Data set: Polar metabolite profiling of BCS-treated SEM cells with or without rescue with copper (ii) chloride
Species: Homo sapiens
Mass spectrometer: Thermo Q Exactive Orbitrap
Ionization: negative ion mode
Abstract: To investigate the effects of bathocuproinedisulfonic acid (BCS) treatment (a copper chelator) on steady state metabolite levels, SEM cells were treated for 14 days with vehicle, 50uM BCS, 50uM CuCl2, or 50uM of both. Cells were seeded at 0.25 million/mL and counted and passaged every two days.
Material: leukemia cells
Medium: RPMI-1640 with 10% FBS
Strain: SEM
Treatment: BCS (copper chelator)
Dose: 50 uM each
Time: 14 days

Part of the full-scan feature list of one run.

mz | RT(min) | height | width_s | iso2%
164.016 | 8.12 | 5.1e5 | 12 | -
325.024 | 8.12 | 5.0e5 | 6 | -
264.160 | 8.12 | 4.0e5 | 4 | -
162.970 | 8.12 | 4.0e5 | 16 | -
396.022 | 8.12 | 3.1e5 | 7 | -
220.179 | 8.12 | 2.8e5 | 3 | -
367.029 | 8.12 | 2.8e5 | 10 | -
367.100 | 8.12 | 2.8e5 | 9 | -
342.082 | 8.12 | 2.0e5 | 9 | -
421.011 | 8.14 | 3.7e5 | 7 | -
459.046 | 8.14 | 1.1e5 | 6 | -
301.078 | 8.15 | 1.9e6 | 12 | -
343.034 | 8.15 | 1.4e6 | 9 | -
341.018 | 8.15 | 9.6e5 | 11 | -
321.045 | 8.15 | 7.0e5 | 9 | -
166.075 | 8.15 | 5.6e5 | 12 | -
222.999 | 8.15 | 3.4e5 | 11 | -
305.024 | 8.15 | 3.0e5 | 10 | -
333.093 | 8.15 | 2.8e5 | 6 | -
264.061 | 8.15 | 2.6e5 | 4 | -
489.054 | 8.15 | 2.5e5 | 6 | -
239.059 | 8.15 | 2.1e5 | 6 | -
376.128 | 8.15 | 1.7e5 | 9 | -
313.023 | 8.17 | 1.8e6 | 8 | -
295.013 | 8.17 | 2.2e5 | 7 | -
431.056 | 8.17 | 1.8e5 | 7 | -
323.060 | 8.17 | 9.1e5 | 8 | -
181.072 | 8.17 | 8.5e5 | 16 | -
135.795 | 8.17 | 5.6e5 | 10 | -
134.271 | 8.17 | 5.2e5 | 9 | -
192.989 | 8.17 | 3.9e5 | 9 | -
378.066 | 8.17 | 3.4e5 | 7 | -
458.040 | 8.17 | 2.1e5 | 4 | -
395.083 | 8.17 | 1.9e5 | 4 | -
391.001 | 8.19 | 2.0e5 | 9 | -
311.068 | 8.20 | 1.8e6 | 12 | -
185.009 | 8.20 | 8.2e5 | 12 | -
314.026 | 8.20 | 2.1e5 | 7 | -
567.049 | 8.22 | 2.0e5 | 7 | -
165.035 | 8.22 | 1.6e6 | 6 | -
